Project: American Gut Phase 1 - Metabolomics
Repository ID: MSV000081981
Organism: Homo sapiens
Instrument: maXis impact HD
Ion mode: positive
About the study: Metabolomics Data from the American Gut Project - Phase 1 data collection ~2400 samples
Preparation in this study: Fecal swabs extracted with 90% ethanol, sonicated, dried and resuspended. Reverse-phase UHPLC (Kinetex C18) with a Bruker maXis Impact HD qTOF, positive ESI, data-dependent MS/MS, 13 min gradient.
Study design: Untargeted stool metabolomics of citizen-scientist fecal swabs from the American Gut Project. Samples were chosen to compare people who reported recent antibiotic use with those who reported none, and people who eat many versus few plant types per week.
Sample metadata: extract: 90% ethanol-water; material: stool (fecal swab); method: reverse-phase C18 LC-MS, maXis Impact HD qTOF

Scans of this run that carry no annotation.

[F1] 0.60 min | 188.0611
#m/e, Height
107.949, 46
113.962, 66
114.058, 47
118.948, 37
119.972, 41
129.050, 43
141.959, 25
146.081, 34
148.026, 50
165.035, 25
170.917, 34
171.113, 54
177.026, 65
181.950, 100
188.063, 72

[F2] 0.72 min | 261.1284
#m/e, Height
116.000, 12
120.057, 11
129.052, 5
148.061, 9
161.051, 10
170.059, 11
182.032, 6
234.956, 9
236.857, 10
242.046, 10
243.027, 8
244.118, 8
259.024, 7
261.130, 100

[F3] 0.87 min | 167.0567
#m/e, Height
84.960, 37
102.964, 4
103.038, 5
109.069, 9
119.962, 6
121.882, 6
125.070, 6
125.987, 23
134.071, 9
137.972, 7
144.001, 8
149.008, 5
151.094, 11
167.059, 100

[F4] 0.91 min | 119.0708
#m/e, Height
92.963, 100

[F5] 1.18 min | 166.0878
#m/e, Height
79.051, 3
84.962, 4
120.082, 100
121.083, 7
125.984, 5
131.053, 10
136.953, 3
149.063, 10
166.086, 35

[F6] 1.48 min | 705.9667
#m/e, Height
336.390, 6
433.780, 8
437.985, 6
465.753, 6
492.918, 5
526.789, 6
546.616, 7
560.081, 8
561.707, 10
583.031, 7
590.863, 11
602.021, 10
602.967, 7
612.642, 5
613.848, 6
644.005, 100
645.003, 6
646.036, 7

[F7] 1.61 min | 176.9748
#m/e, Height
84.962, 84
91.052, 45
95.014, 43
102.970, 33
116.003, 47
119.051, 100
125.002, 49
128.952, 41
146.959, 53
157.993, 49
158.961, 49
167.021, 51
172.030, 94

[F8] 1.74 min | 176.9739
#m/e, Height
106.992, 42
117.936, 40
119.018, 55
119.050, 100
135.945, 42
140.956, 38
148.998, 47
154.938, 40
158.000, 42
158.959, 35
159.008, 48
168.970, 33
176.970, 28

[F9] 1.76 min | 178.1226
#m/e, Height
91.055, 7
119.051, 22
120.052, 4
128.955, 6
130.963, 3
154.931, 5
154.965, 8
158.950, 4
178.125, 100

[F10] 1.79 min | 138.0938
#m/e, Height
103.008, 6
126.962, 5
138.092, 100

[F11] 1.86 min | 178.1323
#m/e, Height
91.055, 34
107.048, 25
115.035, 25
119.048, 100
131.006, 47
135.966, 22
140.033, 42
155.075, 32
158.951, 19
174.982, 20

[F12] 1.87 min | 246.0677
#m/e, Height
98.060, 67
124.093, 46
167.060, 74
188.952, 46
193.007, 64
199.115, 49
201.123, 100
208.985, 51
222.930, 51
229.083, 46
230.054, 62

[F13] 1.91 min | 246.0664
#m/e, Height
101.062, 58
115.011, 88
118.091, 60
124.991, 37
155.068, 65
180.887, 79
185.089, 98
246.070, 100

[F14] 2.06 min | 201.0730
#m/e, Height
83.051, 6
103.075, 7
114.973, 14
128.949, 31
135.967, 5
146.964, 6
147.961, 7
155.970, 4
164.072, 4
166.957, 7
176.979, 6
179.022, 6
182.110, 5
185.086, 6
190.960, 5
201.072, 100

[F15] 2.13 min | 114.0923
#m/e, Height
79.056, 5
90.948, 7
96.078, 6
114.091, 100

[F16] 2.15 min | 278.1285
#m/e, Height
136.076, 7
184.074, 4
193.116, 3
195.086, 5
203.077, 6
218.110, 5
238.992, 4
258.832, 4
259.082, 4
259.116, 100
260.074, 3
260.120, 8
275.209, 5
278.132, 43

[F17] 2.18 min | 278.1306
#m/e, Height
120.083, 5
164.902, 5
171.134, 5
219.062, 5
222.084, 5
245.077, 6
250.924, 5
251.880, 4
255.013, 4
259.115, 100
260.060, 5
260.122, 14
261.112, 7
270.153, 5
272.867, 4
273.034, 5
275.939, 5
278.131, 40

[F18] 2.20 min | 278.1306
#m/e, Height
122.103, 7
127.972, 6
139.073, 6
169.927, 9
189.113, 5
194.987, 4
211.937, 5
213.916, 4
222.025, 8
229.018, 4
230.120, 6
259.115, 100
260.013, 5
260.121, 14
273.041, 4
278.134, 41

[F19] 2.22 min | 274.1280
#m/e, Height
121.105, 9
149.984, 10
169.096, 9
171.069, 9
175.114, 14
199.026, 8
217.095, 9
231.083, 28
233.992, 9
253.152, 11
259.113, 9
272.259, 10
274.129, 100

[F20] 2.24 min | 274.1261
#m/e, Height
100.020, 13
142.159, 15
150.914, 15
152.085, 18
205.050, 11
207.060, 25
217.090, 11
231.085, 30
234.001, 9
234.043, 12
240.814, 16
247.087, 12
250.928, 10
256.078, 11
257.152, 12
274.126, 100

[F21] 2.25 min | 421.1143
#m/e, Height
140.068, 7
143.034, 4
145.052, 8
150.019, 12
184.022, 5
217.067, 4
233.058, 4
245.071, 10
255.113, 6
260.908, 5
279.001, 8
283.121, 4
328.171, 5
336.106, 6
365.200, 5
403.159, 5
418.171, 5
421.112, 100

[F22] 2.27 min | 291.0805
#m/e, Height
151.027, 7
176.036, 6
177.040, 13
178.051, 7
179.001, 10
180.113, 6
221.069, 9
222.018, 9
232.089, 14
239.085, 7
249.044, 18
250.043, 9
257.094, 6
265.098, 8
268.931, 6
289.089, 100
289.173, 12
291.084, 68

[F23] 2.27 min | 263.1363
#m/e, Height
261.132, 100
263.138, 46

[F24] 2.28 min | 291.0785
#m/e, Height
145.014, 4
177.047, 8
207.055, 7
221.078, 4
231.082, 8
248.027, 3
249.043, 3
252.083, 4
265.096, 4
268.135, 3
289.089, 100
289.178, 3
291.082, 34

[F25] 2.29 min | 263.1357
#m/e, Height
261.130, 100
263.137, 35

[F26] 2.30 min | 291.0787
#m/e, Height
231.086, 19
289.089, 100
291.083, 38

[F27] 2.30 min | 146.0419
#m/e, Height
78.009, 9
100.030, 7
104.051, 8
108.029, 8
113.032, 8
117.040, 8
119.037, 9
120.022, 8
122.022, 8
124.023, 8
126.045, 88
132.982, 7
133.022, 5
133.089, 5
135.046, 8
141.048, 14
146.044, 100

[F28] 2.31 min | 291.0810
#m/e, Height
231.085, 10
289.048, 5
289.089, 100
291.084, 20

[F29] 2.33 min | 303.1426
#m/e, Height
143.075, 4
147.105, 8
231.086, 3
254.024, 4
281.025, 4
285.088, 4
287.057, 3
290.064, 3
301.098, 6
303.144, 100

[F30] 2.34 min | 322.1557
#m/e, Height
164.072, 5
182.081, 4
277.094, 3
303.142, 100
304.145, 22
305.146, 3
322.155, 45
